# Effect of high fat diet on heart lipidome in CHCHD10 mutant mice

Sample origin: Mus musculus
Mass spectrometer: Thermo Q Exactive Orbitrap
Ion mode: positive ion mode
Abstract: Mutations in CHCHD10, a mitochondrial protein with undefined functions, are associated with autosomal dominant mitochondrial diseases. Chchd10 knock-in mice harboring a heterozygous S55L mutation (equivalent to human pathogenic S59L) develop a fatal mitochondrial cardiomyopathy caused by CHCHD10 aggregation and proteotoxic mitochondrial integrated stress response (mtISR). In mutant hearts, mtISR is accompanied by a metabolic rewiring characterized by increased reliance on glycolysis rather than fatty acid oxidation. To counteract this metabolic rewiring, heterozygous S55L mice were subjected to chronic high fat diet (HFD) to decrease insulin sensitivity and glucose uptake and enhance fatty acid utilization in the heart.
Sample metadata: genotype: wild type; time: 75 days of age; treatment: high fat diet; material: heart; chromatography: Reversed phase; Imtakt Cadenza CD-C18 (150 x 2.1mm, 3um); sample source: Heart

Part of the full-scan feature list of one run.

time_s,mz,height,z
1257,778.572,3.0e6,1
1257,894.627,1.9e6,1
1257,732.626,1.2e6,1
1257,868.611,3.5e5,1
1258,997.308,4.6e5,1
1258,590.548,3.8e5,-
1258,616.499,3.8e5,-
1258,827.575,2.8e5,-
1259,568.566,1.1e6,1
1259,738.624,8.8e5,1
1259,800.554,5.2e5,1
1259,832.621,4.9e5,-
1259,553.389,4.8e5,-
1259,996.310,4.3e5,-
1259,867.613,3.6e5,-
1259,631.469,3.0e5,-
1259,774.541,2.7e5,-
1260,712.585,2.7e6,1
1260,822.641,7.0e5,1
1260,733.518,5.7e5,-
1260,768.633,2.6e5,1
1261,707.501,3.6e6,1
1261,717.542,1.6e6,1
1261,644.561,1.4e6,1
1261,649.516,1.4e6,1
1261,669.544,1.1e6,1
1261,800.655,5.8e5,-
1261,670.578,4.5e5,-
1261,1192.783,2.8e5,-
1261,921.645,2.7e5,-
1263,627.536,1.8e6,1
1263,683.501,1.5e6,1
1263,800.616,1.2e6,-
1263,341.305,9.6e5,1
1263,653.550,5.8e5,1
1263,850.631,5.2e5,-
1263,675.533,4.1e5,-
1263,742.617,4.0e5,1
1263,665.490,3.9e5,-
1263,902.698,3.5e5,1
1263,794.648,3.1e5,-
1263,822.598,2.9e5,1
1263,831.592,2.5e5,-
1264,667.527,5.2e6,1
1264,562.556,4.1e6,1
1264,580.566,3.7e6,1
1264,828.648,2.1e6,1
1264,796.582,1.9e6,1
1264,756.634,1.5e6,1
1264,629.511,7.1e5,-
1264,655.527,6.5e5,1
1264,646.548,4.7e5,-
1264,818.565,4.6e5,1
1264,894.695,2.7e5,-
1264,793.614,2.5e5,-
1265,806.605,3.9e6,1
1265,709.517,3.4e6,1
1265,602.548,2.5e6,1
1265,758.604,2.3e6,1
1265,671.560,1.7e6,1
1265,624.556,1.2e6,1
1265,828.587,1.2e6,1
1265,664.578,1.1e6,1
1265,650.572,1.1e6,1
1265,878.699,7.8e5,1
1265,389.305,4.2e5,-
1265,850.569,3.5e5,-
1265,785.232,3.2e5,1
1265,729.601,2.7e5,-
1265,632.598,2.6e5,-
1265,664.623,2.5e5,-
1266,782.650,1.7e6,1
1266,770.566,5.6e5,1
1266,730.636,2.8e5,-
1266,745.622,2.5e5,-
1266,645.486,2.4e5,-
1266,856.676,2.4e5,-
1267,748.585,1.9e6,1
1267,612.592,1.4e6,1
1267,623.619,9.4e5,1
1267,765.643,9.3e5,-
1267,634.574,8.5e5,1
1267,310.311,3.0e5,-
1267,770.601,2.9e5,1
1267,282.279,2.9e5,-
1268,587.548,4.8e6,1
1268,816.702,4.5e6,1
1268,638.655,1.8e6,1
1268,624.642,1.1e6,1
1268,824.616,9.4e5,-
1268,603.523,9.2e5,1
1268,838.680,8.8e5,-
1268,609.604,8.6e5,1
1268,852.683,7.3e5,1
1268,1130.125,6.4e5,1
1268,676.530,5.2e5,1
1268,803.577,5.0e5,-
1268,876.683,4.9e5,1
1268,610.627,4.1e5,1
1268,1158.784,3.7e5,1
1268,1152.107,3.6e5,1
1268,1136.802,3.0e5,1
1268,982.716,2.5e5,-
1270,588.571,2.1e6,1
1270,728.639,7.3e5,1
1270,369.351,3.6e5,1
1270,699.596,3.1e5,-
1270,734.598,2.7e5,-
1270,744.589,2.7e5,-
1271,832.663,2.9e6,1
1271,628.563,1.9e6,1
1271,764.639,1.6e6,-
1271,830.661,1.6e6,1
1271,810.681,1.3e6,-
1271,792.668,5.3e5,1
1271,874.735,5.3e5,1
1271,795.609,5.2e5,1
1271,769.595,4.7e5,-
1271,848.638,3.1e5,1
1271,608.589,2.8e5,-
1272,790.655,8.5e5,1
1272,804.647,6.8e5,1
1272,849.681,5.3e5,-
1272,387.289,4.0e5,-
1272,929.737,3.7e5,1
1272,760.614,3.5e5,-
1272,685.436,3.5e5,-
1272,735.532,3.0e5,-
1272,623.501,2.4e5,-
1273,827.699,3.2e6,1
1273,813.623,9.0e5,-
1274,568.565,6.4e5,1
1274,822.672,3.8e5,-
1274,880.677,3.3e5,1
1274,839.683,3.2e5,-
1274,924.783,3.2e5,1
1274,833.605,3.0e5,-
1274,703.547,2.4e5,-
1276,811.664,1.4e6,1
1276,822.623,9.0e5,-
1276,728.598,5.5e5,-
1276,855.694,4.8e5,-
1276,858.637,3.8e5,1
1276,927.723,3.7e5,-
1276,393.297,2.4e5,-
1277,784.665,4.1e6,1
1277,833.709,2.4e6,1
1277,908.643,1.4e6,1
1277,766.654,1.1e6,1
1277,774.636,7.0e5,1
1277,724.608,3.3e5,1
1277,824.167,3.2e5,-
1277,923.773,2.9e5,-
1277,604.603,2.5e5,-
1278,839.638,1.5e6,1
1278,719.558,1.1e6,1
1278,891.655,5.6e5,-
1278,697.577,2.5e5,-
1279,704.617,8.3e5,1
1279,698.593,8.2e5,-
1279,670.536,6.3e5,-
1279,879.703,3.8e5,-
1279,854.602,3.4e5,1
1279,993.621,2.6e5,-
1279,652.552,2.6e5,-
1280,714.603,3.0e6,1
1280,627.535,1.9e6,1
1280,1186.017,1.6e6,1
1280,607.470,1.6e6,1
1280,754.655,1.5e6,1
1280,780.670,1.1e6,1
1280,785.625,5.9e5,1
1280,752.505,5.8e5,1
1280,654.603,4.8e5,1
1280,1160.002,3.6e5,1
1280,881.623,3.5e5,1
1280,948.784,3.4e5,-
1280,844.645,3.0e5,-
1280,666.582,2.6e5,-
1280,626.235,2.5e5,-
1282,551.503,5.3e6,1
1282,832.620,1.5e6,1
1282,912.705,1.4e6,1
1282,361.273,1.4e6,1
1282,671.560,9.9e5,1
1282,702.488,9.5e5,-
1282,828.685,7.2e5,1
1282,651.532,6.5e5,1
1282,569.514,5.1e5,-
1282,287.237,4.7e5,-
1282,922.769,4.4e5,-
1282,678.566,3.9e5,-
1282,950.800,3.2e5,1
1282,679.568,2.9e5,-
1282,663.633,2.7e5,-
1283,808.620,5.5e6,1
1283,595.529,4.1e6,1
1283,830.602,1.3e6,1
1283,917.662,4.9e5,-
1283,798.634,4.8e5,1
1283,655.565,4.6e5,-
1283,953.740,3.8e5,-
1283,676.472,2.9e5,-
1284,646.576,9.3e5,1
1284,918.697,7.2e5,1
1284,856.677,6.4e5,1
1284,928.762,3.0e5,-
1284,955.756,2.9e5,1
1284,867.610,2.8e5,-
1284,746.325,2.7e5,-
1284,852.585,2.5e5,-
1285,725.396,1.4e6,1
1285,711.514,7.6e5,1
1285,853.686,4.9e5,1
1285,712.609,4.9e5,1
1285,862.652,3.9e5,1
1285,703.491,3.5e5,-
1285,705.497,3.1e5,-
1285,265.252,2.7e5,-
1285,868.611,2.5e5,-
1286,728.504,1.5e6,1
1286,680.618,8.4e5,1
1286,580.528,3.2e5,-
1286,739.627,3.0e5,-
1286,704.582,2.9e5,1
1286,694.634,2.7e5,-
1288,804.669,3.6e5,1
1289,365.305,1.2e6,1
1290,751.562,8.2e5,-
1290,701.485,3.2e5,-
1290,1071.327,2.8e5,1
1291,746.608,4.8e6,1
1291,629.550,2.7e6,1
1291,685.517,2.5e6,1
1291,810.637,1.7e6,1
1291,647.560,1.6e6,1
1291,834.636,5.3e5,-
1291,754.520,4.0e5,-
1291,706.634,3.4e5,-
1291,772.656,3.2e5,-
1291,767.539,2.4e5,-
1292,746.641,1.1e6,1
1292,638.616,1.1e6,1
1292,367.320,7.5e5,1
1292,552.572,4.7e5,1
1292,996.730,2.7e5,-
1292,1070.328,2.5e5,-
1294,337.273,3.4e6,1
1294,632.538,2.2e6,1
1294,695.702,1.8e6,1
1294,681.686,1.4e6,1
1294,652.634,8.3e5,1
1294,558.561,8.0e5,1
1294,1188.156,7.6e5,1
1294,667.667,5.3e5,1
1294,747.732,4.0e5,1
1294,974.751,3.2e5,1
1294,690.648,2.9e5,-
1295,668.594,4.9e6,1
1295,726.624,1.2e6,1
1295,578.659,8.8e5,1
1295,684.572,5.9e5,1
1295,701.542,4.5e5,1
1295,802.572,3.9e5,1
1295,878.743,3.9e5,1
1295,731.578,3.8e5,-
1295,626.607,2.8e5,1
1296,844.678,5.2e6,1
1296,758.605,3.6e6,1
1296,752.639,1.5e6,1
1296,757.594,5.0e5,-
1296,733.717,3.6e5,-
1296,920.709,3.1e5,-
1297,818.662,4.3e6,1
1297,732.589,2.5e6,1
1297,841.715,2.2e6,1
1297,721.717,9.7e5,1
1297,714.603,9.5e5,1
1297,707.702,8.0e5,1
1297,754.571,7.8e5,1
1297,867.663,2.4e5,-
1298,894.693,2.0e6,1
1298,658.553,1.4e6,1
1298,778.655,1.2e6,1
1298,840.643,5.2e5,1
1298,853.691,4.3e5,-
1298,584.576,3.8e5,-
1299,688.587,3.1e6,1
1299,693.542,1.3e6,1
1299,804.703,7.9e5,1
1299,830.708,7.7e5,1
1299,664.633,6.6e5,1
1299,909.714,5.7e5,-
1299,774.634,4.9e5,1
1299,678.650,4.0e5,1
1299,693.687,3.2e5,-
1299,1052.788,2.8e5,1
1301,820.664,1.4e6,1
1301,1026.773,1.2e6,1
1301,798.681,1.0e6,1
1301,802.634,7.6e5,1
1301,874.653,6.2e5,1
1301,866.661,4.4e5,-
1301,936.733,2.7e5,-
1302,905.668,9.0e5,1
1302,930.776,7.8e5,1
1302,575.503,6.8e5,1
1302,1031.728,4.8e5,1
1302,769.632,4.2e5,-
1302,895.640,3.7e5,1
1302,868.666,2.6e5,-
1303,853.654,3.6e6,1
1303,904.759,1.3e6,1
1303,838.183,1.2e6,1
1303,1024.765,5.7e5,1
1303,783.608,5.5e5,-
1303,768.628,5.2e5,-
1303,880.171,3.4e5,2
1303,734.600,3.0e5,-
1303,938.632,2.8e5,-
1303,838.620,2.6e5,-
1304,922.659,2.5e6,1
1304,760.620,1.6e6,1
1304,910.719,3.5e5,-
1304,1007.638,3.4e5,-
1304,760.656,2.4e5,1
1305,740.640,3.7e6,1
1305,784.620,8.4e5,-
1305,676.586,3.5e5,-
1307,870.694,3.2e6,1
1307,670.576,2.1e6,1
1307,385.273,1.1e6,1
1307,745.595,9.8e5,-
1307,467.373,7.2e5,1
1307,935.729,4.0e5,-
1307,691.505,3.4e5,-
1307,808.704,2.8e5,1
1307,600.556,2.8e5,-
1307,892.675,2.8e5,1
1307,1054.786,2.5e5,-
1308,626.572,1.3e6,1
1308,652.587,1.2e6,1
1308,675.532,8.6e5,1
1308,493.389,6.9e5,1
1308,831.667,3.7e5,-
1308,1074.787,3.3e5,1
1308,646.576,3.0e5,-
1308,651.533,2.9e5,-
1308,591.534,2.8e5,-
1308,605.513,2.7e5,-
1308,647.501,2.7e5,-
1309,771.611,1.6e6,1
1309,631.527,9.8e5,-
1309,657.543,7.8e5,-
1309,850.674,7.5e5,1
1309,828.691,5.8e5,-
1309,1076.792,3.8e5,1
1309,857.684,2.9e5,-
1309,787.583,2.8e5,-
1310,792.671,3.7e6,1
1310,666.639,1.5e6,1
1310,797.626,9.5e5,1
1310,688.621,7.4e5,1
1311,580.639,1.2e6,1
1313,784.665,1.1e6,1
1313,810.682,1.1e6,1
1313,596.598,1.1e6,1
1313,618.579,3.2e5,1
1314,716.619,2.4e6,1
1314,640.624,2.2e6,1
1314,721.574,1.1e6,1
1314,714.604,9.2e5,-
1314,852.648,6.3e5,-
1314,719.559,4.4e5,1
1314,876.727,4.1e5,-
1314,678.604,3.8e5,1
1314,737.548,3.7e5,-
1314,786.636,2.6e5,-
1315,711.532,6.7e5,1
1315,660.630,2.9e5,1
1315,389.305,2.5e5,-
1316,630.579,4.6e6,1
1316,695.558,3.1e6,1
1316,655.567,1.4e6,1
1316,672.593,9.6e5,1
1316,677.548,8.5e5,1
1316,662.605,8.0e5,1
1316,832.674,4.3e5,1
1316,709.717,3.0e5,1
1316,674.579,2.8e5,-
1317,756.670,6.3e5,1
1317,653.548,5.5e5,-
1317,907.701,5.1e5,1
1317,628.553,4.0e5,-
1317,858.691,3.7e5,1
1319,648.592,4.0e5,1
1319,819.722,3.4e5,-
1319,955.757,2.8e5,1
1320,616.603,5.6e6,1
1320,656.595,4.2e6,1
